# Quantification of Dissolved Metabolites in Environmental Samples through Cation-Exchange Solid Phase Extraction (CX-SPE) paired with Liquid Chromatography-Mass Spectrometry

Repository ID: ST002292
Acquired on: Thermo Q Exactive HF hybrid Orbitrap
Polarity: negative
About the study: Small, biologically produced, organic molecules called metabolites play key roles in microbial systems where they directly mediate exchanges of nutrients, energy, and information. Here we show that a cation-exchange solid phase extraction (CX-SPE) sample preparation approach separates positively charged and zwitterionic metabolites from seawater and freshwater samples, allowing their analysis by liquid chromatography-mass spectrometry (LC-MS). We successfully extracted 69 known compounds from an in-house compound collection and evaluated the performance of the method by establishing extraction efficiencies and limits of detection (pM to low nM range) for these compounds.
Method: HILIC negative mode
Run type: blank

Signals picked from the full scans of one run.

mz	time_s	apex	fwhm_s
198.954	291	3.4e4	8
104.024	292	1.3e5	18
248.054	292	1.2e5	436
167.053	292	1.1e5	17
94.004	292	6.2e4	17
158.035	292	3.7e4	10
108.995	292	3.6e4	75
139.937	292	3.6e4	25
379.138	292	3.4e4	33
127.075	295	3.9e4	60
95.984	295	3.6e4	9
171.831	297	5.3e4	67
257.939	297	4.3e4	7
260.130	297	3.4e4	8
112.014	297	3.4e4	27
61.116	298	1.8e5	11
61.007	298	3.5e4	4
142.040	299	8.9e4	16
133.059	299	7.9e4	5
146.054	299	6.4e4	8
121.040	300	2.4e5	5
134.071	300	2.1e5	7
125.035	300	2.0e5	7
202.073	300	1.8e5	6
113.035	300	1.5e5	24
160.062	300	1.5e5	18
94.029	300	1.5e5	20
146.035	300	1.4e5	18
120.019	300	1.4e5	5
199.073	300	9.0e4	16
139.050	300	8.9e4	19
95.060	300	8.4e4	9
154.061	300	7.6e4	18
134.059	300	7.1e4	17
61.998	300	7.0e4	10
180.077	300	6.3e4	22
178.073	300	6.0e4	14
164.057	300	5.5e4	16
241.085	300	5.4e4	7
93.018	300	5.3e4	10
162.030	300	4.7e4	26
149.054	300	4.5e4	8
123.030	300	4.4e4	15
108.044	300	4.3e4	43
199.098	300	4.3e4	49
144.975	300	4.2e4	29
82.960	300	3.6e4	24
269.116	300	3.5e4	12
227.082	301	6.1e4	45
212.132	302	7.7e4	64
326.188	302	5.0e4	43
247.061	302	3.5e4	30
116.933	303	1.8e5	29
211.912	303	8.7e4	27
61.027	303	7.7e4	19
134.046	303	7.0e4	12
157.086	303	5.0e4	16
170.082	303	3.9e4	71
154.959	303	3.4e4	8
94.931	303	5.2e4	5
95.028	303	3.4e4	9
212.236	304	7.5e4	14
168.030	304	3.9e4	33
151.039	304	3.6e4	8
210.059	305	2.2e5	31
155.035	305	8.6e4	8
212.018	305	8.2e4	41
147.019	305	5.1e4	54
134.894	305	4.4e4	30
228.205	305	4.2e4	40
148.070	305	4.1e4	8
235.122	306	1.3e5	257
473.283	306	9.1e4	26
61.027	306	8.8e4	7
206.163	306	7.9e4	60
150.030	306	7.8e4	12
101.035	306	6.4e4	16
229.063	306	5.5e4	58
328.156	306	5.4e4	28
231.088	306	4.8e4	7
217.085	306	4.7e4	8
176.046	306	4.6e4	7
129.060	306	4.5e4	8
213.186	306	4.4e4	6
141.066	306	3.9e4	14
205.050	306	3.9e4	20
96.019	306	3.9e4	13
122.024	306	3.6e4	9
108.056	307	2.2e5	10
121.040	307	1.8e5	9
141.000	307	1.6e5	58
76.987	307	1.2e5	7
165.077	307	1.2e5	18
176.082	307	9.7e4	10
212.133	307	8.4e4	20
127.050	307	8.2e4	12
94.040	307	7.7e4	8
138.030	307	7.3e4	17
129.055	307	7.1e4	23
200.057	307	6.8e4	19
93.045	307	6.0e4	9
149.083	307	5.9e4	36
252.101	307	5.5e4	24
159.030	307	4.8e4	7
182.047	307	4.7e4	8
189.089	307	4.7e4	33
126.030	307	4.7e4	9
266.117	307	4.5e4	5
136.862	307	4.4e4	76
215.093	307	4.4e4	12
147.056	307	4.1e4	21
170.046	307	3.7e4	19
131.061	307	3.7e4	15
160.070	307	3.6e4	11
181.073	307	3.5e4	6
93.008	308	2.3e5	9
162.067	308	2.0e5	12
116.024	308	1.9e5	10
97.040	308	1.8e5	12
67.029	308	1.6e5	11
69.008	308	1.5e5	8
111.019	308	1.5e5	13
174.078	308	1.3e5	8
160.062	308	1.2e5	10
156.056	308	1.0e5	17
204.089	308	1.0e5	10
107.037	308	9.6e4	9
98.035	308	9.5e4	9
115.029	308	9.3e4	12
152.046	308	9.2e4	9
140.046	308	8.2e4	21
164.082	308	8.0e4	16
193.073	308	7.7e4	7
137.046	308	7.6e4	9
84.044	308	7.4e4	13
151.051	308	7.2e4	13
185.046	308	6.3e4	17
257.116	308	5.2e4	16
192.089	308	4.2e4	5
139.062	308	4.2e4	13
61.009	308	3.6e4	13
173.083	309	2.3e5	9
172.062	309	2.3e5	10
108.019	309	2.2e5	7
138.066	309	2.2e5	20
135.067	309	2.0e5	10
149.046	309	1.9e5	10
202.073	309	1.9e5	8
200.094	309	1.6e5	10
160.051	309	1.6e5	10
161.083	309	1.6e5	10
137.035	309	1.5e5	28
161.046	309	1.4e5	16
173.046	309	1.4e5	10
216.089	309	1.4e5	18
133.040	309	1.3e5	10
183.067	309	1.3e5	10
135.056	309	1.3e5	10
119.024	309	1.2e5	10
179.057	309	1.2e5	6
225.089	309	1.2e5	8
210.078	309	1.2e5	10
132.867	309	1.2e5	256
188.094	309	1.1e5	8
164.046	309	1.1e5	9
158.046	309	1.1e5	10
191.094	309	1.0e5	10
79.029	309	9.9e4	9
135.030	309	9.5e4	8
188.057	309	8.9e4	7
243.100	309	8.7e4	8
191.057	309	8.0e4	8
110.043	309	7.8e4	15
122.071	309	7.7e4	11
117.045	309	7.7e4	8
229.084	309	7.1e4	10
205.073	309	7.1e4	15
76.003	309	6.6e4	8
224.093	309	6.5e4	36
112.039	309	5.9e4	9
165.041	309	5.6e4	22
178.062	309	5.2e4	10
220.084	309	5.1e4	6
257.240	309	4.7e4	35
96.044	309	4.5e4	7
83.043	309	4.4e4	5
63.961	309	4.2e4	14
166.014	309	4.2e4	8
99.044	309	4.1e4	22
132.019	309	3.9e4	8
232.084	309	3.5e4	11
264.101	309	3.4e4	5
208.043	309	3.4e4	17
89.013	310	1.9e5	10
185.083	310	1.6e5	10
148.062	310	1.3e5	6
201.078	310	1.1e5	11
237.090	310	9.6e4	12
239.106	310	9.3e4	15
227.105	310	9.1e4	10
